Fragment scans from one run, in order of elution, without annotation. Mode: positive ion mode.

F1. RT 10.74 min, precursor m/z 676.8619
• 642.9125; 140
• 474.9008; 140
• 472.8992; 526
• 430.9158; 140
• 404.9155; 577
• 385.8591; 152
• 371.2659; 130
• 362.9220; 159
• 336.9268; 1000
• 320.8789; 150
• 266.3101; 135
• 226.9486; 232
• 200.9534; 389
• 158.9651; 184

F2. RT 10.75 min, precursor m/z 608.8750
• 408.1538; 134
• 400.1045; 103
• 366.1948; 94
• 336.9264; 162
• 301.2121; 130
• 285.2208; 117
• 281.9967; 111
• 272.8615; 101
• 268.9407; 115
• 253.8709; 128
• 249.1022; 99
• 226.9524; 335
• 203.0636; 92
• 200.9529; 1000

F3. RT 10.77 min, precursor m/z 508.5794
• 508.5793; 1000
• 443.2051; 96
• 393.3029; 197
• 371.1616; 140
• 337.8210; 114
• 283.3127; 85
• 277.1827; 87
• 228.9875; 123
• 219.0189; 87
• 216.9298; 101
• 200.9528; 115
• 165.9280; 91
• 158.9632; 169
• 107.9626; 91

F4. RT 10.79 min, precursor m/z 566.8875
• 563.3760; 91
• 562.6866; 54
• 558.4937; 102
• 513.3576; 56
• 483.3899; 61
• 294.9431; 148
• 252.8798; 54
• 243.9495; 64
• 227.9545; 54
• 226.9520; 1000
• 200.9494; 76
• 163.1460; 56
• 159.9714; 57
• 158.9654; 746

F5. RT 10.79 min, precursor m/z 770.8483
• 768.6198; 138
• 732.4772; 150
• 494.5744; 138
• 488.9011; 143
• 430.9182; 373
• 430.8667; 150
• 413.8735; 128
• 413.2745; 138
• 362.9266; 496
• 280.8967; 138
• 226.9516; 1000
• 216.9274; 138
• 185.0752; 128
• 184.0752; 356

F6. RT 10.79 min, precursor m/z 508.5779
• 508.5813; 1000
• 506.3279; 91
• 414.8134; 98
• 375.2091; 74
• 373.2188; 70
• 371.1657; 122
• 271.9271; 81
• 270.3083; 93
• 236.1474; 77
• 231.0617; 70
• 200.9491; 67
• 193.0874; 88
• 124.1164; 67
• 107.9661; 79

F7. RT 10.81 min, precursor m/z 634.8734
• 370.0747; 67
• 362.9281; 165
• 362.8516; 67
• 337.1036; 69
• 299.1712; 65
• 294.9298; 81
• 263.1372; 65
• 227.9567; 64
• 226.9518; 1000
• 183.0951; 70
• 159.0055; 75
• 158.9627; 216
• 158.0908; 81
• 156.9843; 64

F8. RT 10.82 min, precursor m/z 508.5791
• 508.5822; 1000
• 446.2551; 60
• 372.1526; 58
• 371.1468; 74
• 281.1422; 69
• 270.3135; 79
• 239.2543; 75
• 217.1198; 60
• 216.9263; 61
• 203.0709; 76
• 200.9494; 71
• 158.9655; 69
• 139.0746; 93
• 107.9717; 65

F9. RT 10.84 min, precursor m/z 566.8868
• 565.3405; 83
• 565.2724; 103
• 564.3793; 120
• 298.3416; 82
• 298.3106; 106
• 294.9380; 78
• 282.3174; 78
• 282.2773; 104
• 237.1131; 78
• 227.9518; 87
• 226.9942; 117
• 226.9517; 1000
• 158.9624; 861
• 121.0353; 120

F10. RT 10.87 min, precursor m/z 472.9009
• 471.3250; 379
• 471.2372; 177
• 456.4439; 146
• 312.9432; 132
• 291.8872; 146
• 270.9745; 126
• 267.1617; 138
• 226.9488; 126
• 212.1920; 149
• 200.9518; 1000
• 158.9651; 146
• 134.9999; 177
• 132.9888; 160
• 129.9902; 146

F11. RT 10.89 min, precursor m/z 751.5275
• 751.5276; 1000
• 710.3750; 166
• 620.5027; 155
• 614.5040; 187
• 598.7604; 160
• 469.2695; 204
• 410.8427; 163
• 362.9315; 204
• 339.9472; 187
• 336.9235; 286
• 275.8933; 169
• 226.9480; 382
• 150.1257; 172
• 139.0364; 166

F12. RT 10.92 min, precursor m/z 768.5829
• 566.0145; 126
• 433.6889; 103
• 430.9143; 160
• 419.2761; 111
• 414.2667; 120
• 362.9233; 439
• 358.1647; 118
• 311.1459; 105
• 294.9362; 229
• 281.0243; 126
• 253.1319; 99
• 226.9513; 1000
• 216.9196; 101
• 184.0732; 719

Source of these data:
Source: Acropora yongei
Mass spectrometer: maXis
Study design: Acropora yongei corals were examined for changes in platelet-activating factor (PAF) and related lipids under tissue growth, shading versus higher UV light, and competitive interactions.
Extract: 70% methanol
Material: coral tissue extract
Method: C18 UPLC, positive ESI, maXis Q-TOF
Study: Coral response to environmental and endogenous stimuli
MassIVE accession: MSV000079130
